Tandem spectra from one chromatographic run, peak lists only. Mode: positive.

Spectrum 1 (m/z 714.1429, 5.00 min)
91.064 ... 23 | 200.123 ... 7 | 258.796 ... 8 | 459.124 ... 8 | 461.358 ... 8 | 472.130 ... 11 | 498.152 ... 19 | 518.140 ... 10 | 531.142 ... 9 | 557.162 ... 32 | 616.174 ... 21 | 633.180 ... 13 | 634.177 ... 9 | 714.145 ... 100.

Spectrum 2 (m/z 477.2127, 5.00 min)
81.070 ... 6 | 91.064 ... 10 | 94.065 ... 5 | 146.072 ... 4 | 226.133 ... 8 | 248.727 ... 4 | 270.125 ... 5 | 284.139 ... 5 | 286.155 ... 12 | 296.138 ... 6 | 298.154 ... 11 | 389.199 ... 4 | 449.220 ... 10 | 477.213 ... 100.

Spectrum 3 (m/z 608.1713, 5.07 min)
91.060 ... 10 | 91.066 ... 9 | 146.975 ... 4 | 180.104 ... 5 | 382.355 ... 4 | 433.113 ... 6 | 459.126 ... 15 | 490.147 ... 11 | 505.136 ... 4 | 517.133 ... 5 | 518.139 ... 14 | 549.158 ... 33 | 577.154 ... 19 | 608.171 ... 100.

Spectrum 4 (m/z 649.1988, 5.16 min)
433.111 ... 7 | 446.118 ... 9 | 461.106 ... 4 | 475.122 ... 4 | 490.145 ... 11 | 492.124 ... 6 | 505.132 ... 8 | 549.158 ... 33 | 608.171 ... 100.

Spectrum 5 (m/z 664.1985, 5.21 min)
275.765 ... 5 | 500.130 ... 26 | 559.143 ... 31 | 618.156 ... 55 | 633.181 ... 37 | 664.198 ... 100.

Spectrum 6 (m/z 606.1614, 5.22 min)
65.935 ... 4 | 72.081 ... 4 | 91.061 ... 14 | 91.067 ... 8 | 180.102 ... 5 | 302.209 ... 4 | 445.108 ... 5 | 459.128 ... 9 | 471.127 ... 18 | 488.140 ... 10 | 503.131 ... 6 | 535.719 ... 4 | 547.149 ... 26 | 606.163 ... 100.

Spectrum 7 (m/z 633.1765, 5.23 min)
110.072 ... 5 | 201.156 ... 5 | 457.107 ... 6 | 458.117 ... 5 | 470.115 ... 9 | 471.126 ... 8 | 472.133 ... 10 | 512.049 ... 5 | 514.144 ... 16 | 515.147 ... 19 | 573.158 ... 24 | 574.160 ... 32 | 607.395 ... 5 | 633.175 ... 100.

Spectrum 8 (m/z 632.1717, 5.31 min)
82.935 ... 5 | 91.063 ... 19 | 321.186 ... 5 | 394.037 ... 5 | 471.129 ... 9 | 484.135 ... 11 | 485.146 ... 18 | 514.144 ... 7 | 544.156 ... 17 | 573.159 ... 14 | 583.613 ... 5 | 585.812 ... 6 | 603.164 ... 26 | 632.171 ... 100.

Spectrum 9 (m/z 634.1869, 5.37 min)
91.064 ... 6 | 459.124 ... 7 | 471.123 ... 3 | 472.134 ... 10 | 485.140 ... 4 | 486.115 ... 3 | 487.128 ... 3 | 515.150 ... 4 | 516.161 ... 12 | 518.139 ... 7 | 531.150 ... 8 | 544.159 ... 3 | 575.174 ... 28 | 634.186 ... 100.

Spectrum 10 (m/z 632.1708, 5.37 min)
91.063 ... 9 | 456.106 ... 3 | 470.118 ... 3 | 471.126 ... 8 | 484.133 ... 4 | 485.145 ... 10 | 513.138 ... 4 | 514.144 ... 16 | 530.138 ... 3 | 544.159 ... 7 | 545.171 ... 2 | 573.159 ... 32 | 603.169 ... 10 | 632.172 ... 100.

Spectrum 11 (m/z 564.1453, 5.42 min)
91.061 ... 2 | 431.096 ... 4 | 445.111 ... 16 | 446.119 ... 38 | 505.132 ... 48 | 564.145 ... 100.

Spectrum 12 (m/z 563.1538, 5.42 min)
91.061 ... 6 | 429.098 ... 5 | 430.102 ... 5 | 431.098 ... 8 | 443.115 ... 17 | 444.121 ... 54 | 445.121 ... 53 | 446.118 ... 69 | 503.136 ... 49 | 504.140 ... 51 | 505.132 ... 85 | 563.153 ... 100.

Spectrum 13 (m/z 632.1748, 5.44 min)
91.061 ... 14 | 469.109 ... 6 | 471.128 ... 6 | 484.135 ... 5 | 485.142 ... 11 | 513.140 ... 4 | 514.146 ... 11 | 542.139 ... 11 | 544.153 ... 11 | 573.159 ... 34 | 586.127 ... 4 | 603.167 ... 17 | 604.138 ... 44 | 632.172 ... 100.

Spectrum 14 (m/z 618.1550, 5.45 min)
61.030 ... 2 | 91.061 ... 2 | 91.066 ... 2 | 177.858 ... 2 | 388.262 ... 2 | 457.108 ... 3 | 471.131 ... 3 | 499.122 ... 16 | 500.129 ... 32 | 559.142 ... 49 | 564.146 ... 4 | 565.145 ... 3 | 618.156 ... 100.

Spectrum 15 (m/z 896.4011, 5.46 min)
70.065 ... 4 | 86.096 ... 4 | 110.071 ... 4 | 136.076 ... 3 | 445.110 ... 5 | 446.119 ... 41 | 505.063 ... 3 | 505.132 ... 46 | 564.145 ... 100.

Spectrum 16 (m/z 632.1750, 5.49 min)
53.980 ... 2 | 91.062 ... 7 | 231.783 ... 3 | 232.184 ... 3 | 278.725 ... 3 | 485.139 ... 9 | 514.146 ... 13 | 542.146 ... 4 | 544.154 ... 5 | 573.159 ... 28 | 598.285 ... 3 | 603.167 ... 14 | 604.135 ... 15 | 632.175 ... 100.

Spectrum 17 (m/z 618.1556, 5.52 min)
53.967 ... 4 | 91.062 ... 11 | 187.014 ... 5 | 267.070 ... 5 | 268.798 ... 6 | 374.084 ... 7 | 431.489 ... 5 | 499.121 ... 16 | 500.128 ... 23 | 553.972 ... 6 | 559.140 ... 44 | 618.155 ... 100.

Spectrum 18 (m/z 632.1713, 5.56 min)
470.120 ... 2 | 471.127 ... 6 | 472.133 ... 4 | 485.140 ... 6 | 497.142 ... 23 | 513.137 ... 3 | 514.143 ... 4 | 530.142 ... 3 | 542.137 ... 2 | 544.156 ... 3 | 556.157 ... 3 | 573.158 ... 30 | 604.138 ... 3 | 632.172 ... 100.

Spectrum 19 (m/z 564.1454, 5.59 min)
431.095 ... 5 | 445.111 ... 22 | 446.118 ... 47 | 505.132 ... 65 | 564.145 ... 100.

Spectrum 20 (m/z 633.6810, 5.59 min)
299.140 ... 13 | 459.125 ... 41 | 471.127 ... 20 | 472.133 ... 34 | 473.144 ... 12 | 498.147 ... 21 | 516.165 ... 16 | 518.138 ... 42 | 531.148 ... 34 | 532.156 ... 13 | 557.163 ... 16 | 574.162 ... 32 | 575.172 ... 64 | 633.680 ... 100.

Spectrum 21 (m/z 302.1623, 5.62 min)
186.115 ... 3 | 200.129 ... 3 | 213.102 ... 4 | 214.110 ... 6 | 227.118 ... 18 | 228.125 ... 4 | 229.133 ... 6 | 243.149 ... 53 | 247.141 ... 4 | 256.096 ... 3 | 283.144 ... 3 | 284.148 ... 3 | 287.139 ... 34 | 302.162 ... 100.

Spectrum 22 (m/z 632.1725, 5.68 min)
91.064 ... 7 | 345.144 ... 5 | 471.128 ... 5 | 472.135 ... 10 | 484.134 ... 9 | 485.142 ... 14 | 497.145 ... 7 | 498.145 ... 4 | 513.134 ... 10 | 514.144 ... 4 | 544.152 ... 5 | 573.161 ... 22 | 604.139 ... 4 | 632.171 ... 100.

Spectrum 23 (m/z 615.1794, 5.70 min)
86.976 ... 1 | 91.062 ... 3 | 105.045 ... 1 | 319.247 ... 1 | 344.341 ... 1 | 355.321 ... 1 | 481.123 ... 2 | 482.130 ... 4 | 496.146 ... 10 | 497.153 ... 27 | 511.173 ... 2 | 541.146 ... 2 | 556.167 ... 27 | 615.180 ... 100.

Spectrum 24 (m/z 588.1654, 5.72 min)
91.065 ... 2 | 454.108 ... 2 | 455.116 ... 7 | 469.131 ... 19 | 470.139 ... 37 | 529.152 ... 52 | 588.165 ... 100.

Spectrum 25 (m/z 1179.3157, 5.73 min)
456.103 ... 19 | 470.119 ... 13 | 471.126 ... 48 | 472.134 ... 93 | 485.142 ... 35 | 511.123 ... 12 | 516.124 ... 25 | 529.132 ... 14 | 530.140 ... 32 | 531.147 ... 15 | 544.157 ... 17 | 545.162 ... 19 | 589.153 ... 100 | 590.160 ... 17.

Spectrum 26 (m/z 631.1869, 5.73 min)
457.110 ... 6 | 471.126 ... 16 | 472.134 ... 35 | 531.147 ... 48 | 590.160 ... 100.

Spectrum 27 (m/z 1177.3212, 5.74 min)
454.107 ... 25 | 469.131 ... 45 | 470.138 ... 77 | 471.126 ... 47 | 472.133 ... 81 | 483.149 ... 39 | 485.143 ... 39 | 516.126 ... 21 | 528.141 ... 19 | 529.143 ... 19 | 530.140 ... 21 | 587.157 ... 80 | 589.152 ... 100 | 590.158 ... 20.

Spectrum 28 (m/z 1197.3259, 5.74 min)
91.063 ... 32 | 456.104 ... 15 | 457.110 ... 15 | 471.126 ... 45 | 472.134 ... 100 | 485.142 ... 27 | 516.121 ... 18 | 529.133 ... 12 | 530.139 ... 20 | 531.146 ... 45 | 544.150 ... 16 | 545.164 ... 17 | 589.153 ... 74 | 590.159 ... 60.

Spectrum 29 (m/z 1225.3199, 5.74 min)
456.102 ... 23 | 457.110 ... 13 | 470.119 ... 15 | 471.127 ... 45 | 472.134 ... 100 | 485.141 ... 36 | 516.125 ... 27 | 529.134 ... 14 | 530.140 ... 27 | 531.147 ... 23 | 544.155 ... 15 | 545.163 ... 14 | 589.152 ... 64 | 590.156 ... 17.

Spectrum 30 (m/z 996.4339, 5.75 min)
457.109 ... 4 | 471.127 ... 9 | 472.134 ... 39 | 531.147 ... 42 | 588.164 ... 5 | 590.160 ... 100.

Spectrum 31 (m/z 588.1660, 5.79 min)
455.114 ... 9 | 469.131 ... 22 | 470.139 ... 39 | 502.146 ... 2 | 529.152 ... 53 | 546.133 ... 3 | 588.164 ... 100.

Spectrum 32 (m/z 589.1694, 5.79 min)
91.062 ... 6 | 455.114 ... 8 | 456.115 ... 5 | 457.113 ... 9 | 469.130 ... 15 | 470.137 ... 42 | 471.136 ... 41 | 472.134 ... 41 | 502.146 ... 2 | 529.151 ... 36 | 530.155 ... 47 | 531.147 ... 58 | 546.133 ... 3 | 589.167 ... 100.

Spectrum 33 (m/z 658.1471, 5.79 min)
91.065 ... 7 | 205.818 ... 4 | 213.223 ... 4 | 233.224 ... 5 | 315.385 ... 4 | 472.135 ... 7 | 495.124 ... 13 | 568.150 ... 24 | 612.138 ... 12 | 630.153 ... 100.

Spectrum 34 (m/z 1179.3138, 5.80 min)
91.064 ... 17 | 456.102 ... 23 | 471.127 ... 45 | 472.134 ... 72 | 485.142 ... 30 | 511.126 ... 12 | 516.122 ... 17 | 529.132 ... 14 | 530.139 ... 24 | 531.150 ... 12 | 544.156 ... 17 | 545.162 ... 15 | 589.153 ... 100 | 590.161 ... 18.

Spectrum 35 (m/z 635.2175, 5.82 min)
91.063 ... 8 | 339.811 ... 9 | 375.745 ... 8 | 459.126 ... 23 | 471.128 ... 14 | 472.132 ... 41 | 494.228 ... 19 | 517.124 ... 8 | 518.138 ... 12 | 531.149 ... 43 | 533.156 ... 9 | 590.161 ... 100 | 591.167 ... 13 | 593.169 ... 21.

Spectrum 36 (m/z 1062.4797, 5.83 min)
61.935 ... 5 | 91.063 ... 37 | 116.839 ... 6 | 128.886 ... 7 | 363.994 ... 7 | 472.134 ... 35 | 531.147 ... 35 | 590.159 ... 100 | 1012.011 ... 9.

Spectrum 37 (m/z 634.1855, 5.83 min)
459.124 ... 11 | 472.135 ... 23 | 473.136 ... 31 | 474.141 ... 28 | 475.141 ... 9 | 518.139 ... 8 | 532.147 ... 14 | 533.156 ... 34 | 534.156 ... 24 | 575.169 ... 11 | 591.163 ... 14 | 592.165 ... 100 | 593.169 ... 56 | 634.182 ... 67.

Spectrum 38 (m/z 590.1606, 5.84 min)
91.063 ... 3 | 456.104 ... 2 | 457.111 ... 8 | 471.126 ... 22 | 472.134 ... 38 | 531.148 ... 57 | 590.161 ... 100.

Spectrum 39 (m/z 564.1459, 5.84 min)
91.063 ... 2 | 431.096 ... 5 | 445.111 ... 21 | 446.118 ... 45 | 505.132 ... 66 | 564.145 ... 100.

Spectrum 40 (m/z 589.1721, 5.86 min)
456.117 ... 9 | 457.112 ... 8 | 469.129 ... 18 | 470.137 ... 47 | 471.138 ... 33 | 472.133 ... 43 | 500.132 ... 6 | 501.137 ... 6 | 529.151 ... 41 | 530.155 ... 47 | 531.148 ... 90 | 546.133 ... 9 | 547.139 ... 7 | 589.166 ... 100.

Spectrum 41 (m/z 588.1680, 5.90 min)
91.062 ... 5 | 91.067 ... 3 | 308.276 ... 2 | 455.117 ... 6 | 460.512 ... 2 | 469.132 ... 19 | 470.139 ... 36 | 470.201 ... 3 | 500.131 ... 4 | 502.145 ... 2 | 529.152 ... 46 | 546.137 ... 6 | 550.622 ... 2 | 588.164 ... 100.

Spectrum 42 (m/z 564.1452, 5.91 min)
91.061 ... 3 | 121.102 ... 2 | 198.922 ... 2 | 321.145 ... 2 | 431.096 ... 4 | 445.109 ... 18 | 446.118 ... 42 | 505.132 ... 60 | 564.146 ... 100.

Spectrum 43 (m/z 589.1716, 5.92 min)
91.059 ... 9 | 91.065 ... 14 | 454.109 ... 5 | 457.111 ... 5 | 469.134 ... 10 | 470.137 ... 36 | 471.137 ... 41 | 472.135 ... 27 | 528.140 ... 5 | 529.154 ... 33 | 530.155 ... 44 | 531.148 ... 48 | 571.257 ... 7 | 589.167 ... 100.

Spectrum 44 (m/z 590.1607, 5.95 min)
442.086 ... 2 | 456.103 ... 2 | 457.111 ... 7 | 471.126 ... 21 | 472.134 ... 38 | 531.148 ... 49 | 590.161 ... 100.

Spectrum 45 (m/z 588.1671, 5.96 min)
93.070 ... 2 | 232.029 ... 2 | 234.909 ... 2 | 394.311 ... 2 | 412.655 ... 2 | 455.116 ... 5 | 469.129 ... 17 | 470.139 ... 35 | 471.130 ... 2 | 487.122 ... 3 | 500.123 ... 2 | 529.152 ... 50 | 546.128 ... 3 | 588.164 ... 100.

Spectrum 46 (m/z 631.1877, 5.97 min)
457.111 ... 5 | 471.126 ... 14 | 472.134 ... 30 | 531.148 ... 48 | 590.161 ... 100.

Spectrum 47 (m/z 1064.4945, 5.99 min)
79.870 ... 3 | 86.096 ... 5 | 91.065 ... 4 | 161.984 ... 3 | 222.050 ... 4 | 384.418 ... 4 | 471.128 ... 6 | 472.133 ... 31 | 480.914 ... 4 | 492.890 ... 4 | 531.147 ... 41 | 590.161 ... 100 | 592.166 ... 5 | 710.182 ... 4.

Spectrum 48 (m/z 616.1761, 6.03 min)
468.103 ... 3 | 482.117 ... 2 | 483.126 ... 10 | 497.142 ... 28 | 498.150 ... 42 | 557.163 ... 59 | 616.176 ... 100.

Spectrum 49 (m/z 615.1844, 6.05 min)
467.109 ... 3 | 468.105 ... 4 | 481.131 ... 8 | 482.132 ... 9 | 483.126 ... 12 | 495.146 ... 16 | 496.153 ... 40 | 497.150 ... 49 | 498.150 ... 48 | 555.168 ... 35 | 556.171 ... 43 | 557.163 ... 73 | 615.184 ... 100.

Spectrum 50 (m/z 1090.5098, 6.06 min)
91.061 ... 15 | 100.936 ... 4 | 465.697 ... 4 | 483.121 ... 5 | 497.140 ... 11 | 498.152 ... 33 | 557.162 ... 34 | 558.162 ... 6 | 589.159 ... 4 | 592.595 ... 4 | 616.176 ... 100 | 617.182 ... 12 | 618.182 ... 7 | 654.487 ... 4.

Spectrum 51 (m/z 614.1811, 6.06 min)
91.065 ... 2 | 466.106 ... 2 | 480.125 ... 3 | 481.131 ... 7 | 495.147 ... 21 | 496.155 ... 33 | 555.168 ... 53 | 614.181 ... 100.

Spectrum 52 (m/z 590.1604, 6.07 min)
91.060 ... 3 | 456.105 ... 2 | 457.108 ... 6 | 471.126 ... 18 | 471.189 ... 2 | 472.134 ... 32 | 531.148 ... 50 | 590.161 ... 100.

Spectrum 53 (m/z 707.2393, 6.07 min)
55.986 ... 5 | 64.886 ... 5 | 91.064 ... 59 | 213.756 ... 5 | 462.705 ... 7 | 498.150 ... 24 | 557.162 ... 38 | 616.177 ... 100.

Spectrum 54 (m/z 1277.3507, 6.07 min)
482.118 ... 26 | 483.126 ... 15 | 496.134 ... 13 | 497.141 ... 49 | 498.150 ... 100 | 511.158 ... 38 | 537.134 ... 14 | 542.139 ... 23 | 556.155 ... 30 | 557.162 ... 22 | 570.172 ... 20 | 571.179 ... 15 | 615.169 ... 74 | 616.175 ... 18.

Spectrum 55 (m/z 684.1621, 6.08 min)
69.100 ... 4 | 76.886 ... 4 | 92.057 ... 5 | 132.857 ... 5 | 145.814 ... 6 | 490.211 ... 6 | 498.152 ... 6 | 521.138 ... 9 | 594.164 ... 28 | 633.432 ... 5 | 638.153 ... 18 | 656.170 ... 100 | 674.181 ... 5.

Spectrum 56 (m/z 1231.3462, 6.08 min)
482.118 ... 15 | 483.126 ... 9 | 496.136 ... 10 | 497.142 ... 28 | 498.150 ... 62 | 511.158 ... 25 | 537.138 ... 9 | 542.140 ... 20 | 556.156 ... 22 | 557.163 ... 11 | 570.171 ... 14 | 571.179 ... 21 | 615.169 ... 100 | 616.176 ... 16.

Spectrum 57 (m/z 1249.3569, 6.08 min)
91.065 ... 11 | 482.120 ... 19 | 483.127 ... 15 | 496.136 ... 11 | 497.142 ... 44 | 498.150 ... 100 | 511.158 ... 21 | 542.140 ... 16 | 556.156 ... 24 | 557.163 ... 37 | 570.172 ... 13 | 571.178 ... 20 | 615.169 ... 75 | 616.175 ... 52.

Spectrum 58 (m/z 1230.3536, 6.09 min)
495.145 ... 26 | 496.152 ... 50 | 497.147 ... 58 | 498.149 ... 84 | 511.157 ... 33 | 542.138 ... 22 | 556.156 ... 33 | 557.162 ... 27 | 570.174 ... 25 | 571.178 ... 22 | 613.173 ... 44 | 614.177 ... 33 | 615.169 ... 100 | 616.174 ... 54.

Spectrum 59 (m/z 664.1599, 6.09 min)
91.060 ... 8 | 91.066 ... 8 | 487.123 ... 18 | 488.130 ... 12 | 501.137 ... 65 | 547.142 ... 42 | 559.143 ... 11 | 560.151 ... 27 | 574.168 ... 12 | 605.144 ... 15 | 618.155 ... 42 | 619.164 ... 100 | 620.170 ... 18 | 664.162 ... 78.

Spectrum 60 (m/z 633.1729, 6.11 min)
468.104 ... 12 | 482.118 ... 15 | 483.126 ... 15 | 497.141 ... 29 | 498.150 ... 100 | 555.146 ... 13 | 556.153 ... 17 | 557.162 ... 25 | 571.179 ... 83 | 591.165 ... 9 | 592.167 ... 11 | 615.161 ... 10 | 616.176 ... 33 | 633.176 ... 27.

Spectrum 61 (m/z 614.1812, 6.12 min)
91.060 ... 3 | 466.105 ... 2 | 480.123 ... 2 | 481.132 ... 7 | 495.146 ... 19 | 496.155 ... 35 | 555.168 ... 54 | 614.181 ... 100.

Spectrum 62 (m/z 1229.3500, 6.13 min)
91.063 ... 25 | 482.118 ... 31 | 495.147 ... 35 | 496.156 ... 76 | 497.143 ... 40 | 498.149 ... 78 | 509.163 ... 26 | 511.157 ... 24 | 554.156 ... 29 | 555.160 ... 21 | 556.155 ... 28 | 571.176 ... 21 | 613.173 ... 100 | 615.169 ... 84.

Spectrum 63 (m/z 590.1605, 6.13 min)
91.063 ... 10 | 456.101 ... 2 | 457.111 ... 6 | 471.127 ... 20 | 471.190 ... 2 | 472.134 ... 38 | 531.148 ... 60 | 590.161 ... 100.

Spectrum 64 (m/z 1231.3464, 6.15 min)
91.063 ... 22 | 482.118 ... 21 | 483.127 ... 12 | 496.135 ... 10 | 497.141 ... 40 | 498.150 ... 73 | 511.158 ... 33 | 542.139 ... 20 | 556.155 ... 24 | 557.161 ... 14 | 570.169 ... 19 | 571.178 ... 19 | 615.169 ... 100 | 616.175 ... 15.

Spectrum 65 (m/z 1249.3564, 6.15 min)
91.065 ... 20 | 482.117 ... 20 | 483.128 ... 17 | 497.143 ... 45 | 498.151 ... 100 | 511.158 ... 20 | 542.140 ... 20 | 556.154 ... 20 | 557.161 ... 40 | 570.169 ... 13 | 571.181 ... 13 | 615.169 ... 60 | 616.177 ... 46 | 617.179 ... 11.

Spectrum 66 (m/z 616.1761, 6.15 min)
91.063 ... 13 | 469.108 ... 3 | 482.120 ... 3 | 483.126 ... 10 | 484.132 ... 7 | 497.142 ... 22 | 498.148 ... 60 | 499.152 ... 44 | 557.162 ... 50 | 558.166 ... 84 | 616.176 ... 100.

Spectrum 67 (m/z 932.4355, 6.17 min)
483.124 ... 3 | 497.143 ... 12 | 498.150 ... 42 | 557.163 ... 46 | 616.176 ... 100 | 616.276 ... 6 | 617.176 ... 4 | 916.741 ... 3.

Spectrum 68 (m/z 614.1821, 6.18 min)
91.063 ... 4 | 466.110 ... 2 | 480.123 ... 2 | 481.131 ... 8 | 495.147 ... 14 | 496.155 ... 34 | 513.137 ... 2 | 526.148 ... 2 | 528.158 ... 2 | 554.143 ... 2 | 555.168 ... 54 | 572.153 ... 3 | 614.180 ... 100.

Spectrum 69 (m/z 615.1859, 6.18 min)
91.065 ... 4 | 468.107 ... 4 | 481.130 ... 7 | 482.130 ... 10 | 483.128 ... 13 | 495.147 ... 17 | 496.152 ... 49 | 497.150 ... 52 | 498.151 ... 45 | 555.167 ... 39 | 556.171 ... 54 | 557.163 ... 83 | 573.154 ... 4 | 615.182 ... 100.

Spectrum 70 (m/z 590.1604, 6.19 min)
91.061 ... 3 | 456.103 ... 2 | 457.111 ... 8 | 471.126 ... 20 | 472.134 ... 37 | 531.148 ... 50 | 590.161 ... 100.

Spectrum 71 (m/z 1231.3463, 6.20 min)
468.103 ... 13 | 482.120 ... 23 | 483.130 ... 12 | 496.136 ... 10 | 497.142 ... 48 | 498.150 ... 74 | 511.159 ... 33 | 542.139 ... 20 | 556.156 ... 28 | 557.162 ... 16 | 570.169 ... 13 | 571.180 ... 15 | 615.168 ... 100 | 616.179 ... 16.

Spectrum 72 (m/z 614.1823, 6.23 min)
480.124 ... 2 | 481.131 ... 6 | 495.147 ... 19 | 496.155 ... 32 | 526.140 ... 3 | 555.168 ... 53 | 572.150 ... 2 | 614.180 ... 100.

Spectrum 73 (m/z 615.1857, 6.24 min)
91.065 ... 4 | 162.055 ... 3 | 468.107 ... 4 | 481.129 ... 5 | 482.126 ... 9 | 483.127 ... 15 | 495.147 ... 13 | 496.152 ... 38 | 497.148 ... 51 | 498.150 ... 67 | 555.167 ... 30 | 556.171 ... 41 | 557.163 ... 100 | 615.183 ... 88.

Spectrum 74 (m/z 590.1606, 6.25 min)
91.063 ... 3 | 442.086 ... 2 | 457.111 ... 6 | 471.126 ... 18 | 472.134 ... 36 | 531.148 ... 49 | 590.161 ... 100.

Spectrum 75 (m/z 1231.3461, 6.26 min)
482.118 ... 20 | 483.128 ... 14 | 496.137 ... 13 | 497.143 ... 50 | 498.150 ... 78 | 511.157 ... 28 | 537.135 ... 11 | 542.138 ... 26 | 555.147 ... 11 | 556.157 ... 23 | 570.171 ... 11 | 571.178 ... 17 | 615.170 ... 100 | 616.172 ... 21.

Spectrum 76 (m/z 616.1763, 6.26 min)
468.104 ... 2 | 482.118 ... 4 | 483.126 ... 9 | 497.143 ... 26 | 498.150 ... 40 | 557.164 ... 65 | 616.176 ... 100.

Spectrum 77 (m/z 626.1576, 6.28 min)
73.047 ... 3 | 91.057 ... 14 | 91.066 ... 3 | 167.055 ... 5 | 225.043 ... 7 | 226.041 ... 3 | 227.041 ... 4 | 239.095 ... 10 | 299.060 ... 3 | 507.125 ... 3 | 508.132 ... 21 | 522.143 ... 4 | 567.145 ... 26 | 626.157 ... 100.

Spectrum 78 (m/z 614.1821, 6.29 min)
91.062 ... 4 | 480.123 ... 3 | 481.131 ... 7 | 495.147 ... 21 | 496.155 ... 34 | 528.162 ... 2 | 555.168 ... 55 | 572.152 ... 2 | 614.180 ... 100.

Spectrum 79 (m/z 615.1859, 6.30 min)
91.062 ... 7 | 468.103 ... 2 | 481.130 ... 6 | 482.132 ... 6 | 483.127 ... 11 | 495.146 ... 14 | 496.153 ... 36 | 497.151 ... 39 | 498.150 ... 38 | 555.168 ... 29 | 556.171 ... 42 | 557.163 ... 62 | 573.154 ... 4 | 615.183 ... 100.

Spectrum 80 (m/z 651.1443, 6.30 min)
91.062 ... 14 | 425.349 ... 7 | 482.119 ... 21 | 483.128 ... 20 | 497.142 ... 23 | 498.150 ... 28 | 542.140 ... 23 | 555.159 ... 7 | 556.155 ... 10 | 557.162 ... 21 | 600.143 ... 11 | 615.168 ... 58 | 619.753 ... 8 | 651.146 ... 100.

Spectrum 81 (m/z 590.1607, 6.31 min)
91.061 ... 3 | 442.088 ... 2 | 456.104 ... 2 | 457.111 ... 8 | 471.126 ... 23 | 472.134 ... 39 | 531.066 ... 2 | 531.148 ... 59 | 590.161 ... 100.

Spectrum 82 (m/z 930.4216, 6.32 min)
483.127 ... 5 | 497.143 ... 11 | 498.150 ... 30 | 557.163 ... 45 | 616.176 ... 100.

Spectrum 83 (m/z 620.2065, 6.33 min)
91.065 ... 3 | 308.982 ... 2 | 472.133 ... 2 | 486.149 ... 5 | 487.158 ... 15 | 499.144 ... 3 | 501.169 ... 7 | 502.180 ... 19 | 546.171 ... 7 | 560.169 ... 5 | 561.194 ... 49 | 605.182 ... 5 | 620.207 ... 100.

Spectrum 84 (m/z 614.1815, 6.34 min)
466.107 ... 2 | 481.132 ... 6 | 495.147 ... 21 | 496.155 ... 32 | 555.168 ... 47 | 572.145 ... 2 | 614.180 ... 100.

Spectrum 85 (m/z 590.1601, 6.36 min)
91.063 ... 3 | 456.103 ... 2 | 457.110 ... 9 | 471.126 ... 24 | 472.134 ... 44 | 531.148 ... 58 | 590.161 ... 100.

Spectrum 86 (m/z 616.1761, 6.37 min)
482.120 ... 2 | 483.129 ... 6 | 497.142 ... 15 | 498.150 ... 32 | 499.153 ... 2 | 557.164 ... 60 | 616.176 ... 100.

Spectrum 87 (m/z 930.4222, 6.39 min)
483.126 ... 4 | 497.143 ... 10 | 498.150 ... 30 | 557.164 ... 39 | 616.177 ... 100.

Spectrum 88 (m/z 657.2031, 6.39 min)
483.126 ... 6 | 497.142 ... 15 | 498.150 ... 27 | 557.163 ... 50 | 616.176 ... 100.

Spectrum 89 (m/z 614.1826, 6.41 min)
91.062 ... 6 | 126.022 ... 3 | 466.106 ... 2 | 480.121 ... 3 | 481.133 ... 6 | 495.147 ... 16 | 496.154 ... 29 | 499.289 ... 2 | 526.144 ... 2 | 555.168 ... 53 | 572.152 ... 2 | 614.180 ... 100.

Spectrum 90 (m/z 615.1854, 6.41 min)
392.918 ... 4 | 448.034 ... 5 | 481.130 ... 8 | 482.130 ... 8 | 483.128 ... 10 | 495.145 ... 13 | 496.155 ... 31 | 497.150 ... 50 | 498.149 ... 46 | 555.167 ... 32 | 556.171 ... 44 | 557.163 ... 90 | 615.182 ... 100.

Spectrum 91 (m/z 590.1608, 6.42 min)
184.214 ... 1 | 356.749 ... 2 | 457.112 ... 6 | 471.127 ... 16 | 472.134 ... 39 | 531.148 ... 47 | 590.161 ... 100.

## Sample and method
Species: Mus musculus
Mass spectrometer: Q Exactive
Preparation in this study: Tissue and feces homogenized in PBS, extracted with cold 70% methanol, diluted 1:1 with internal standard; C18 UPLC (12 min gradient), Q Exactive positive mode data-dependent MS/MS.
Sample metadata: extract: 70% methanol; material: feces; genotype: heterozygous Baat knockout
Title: BAAT knockout mouse metabolome
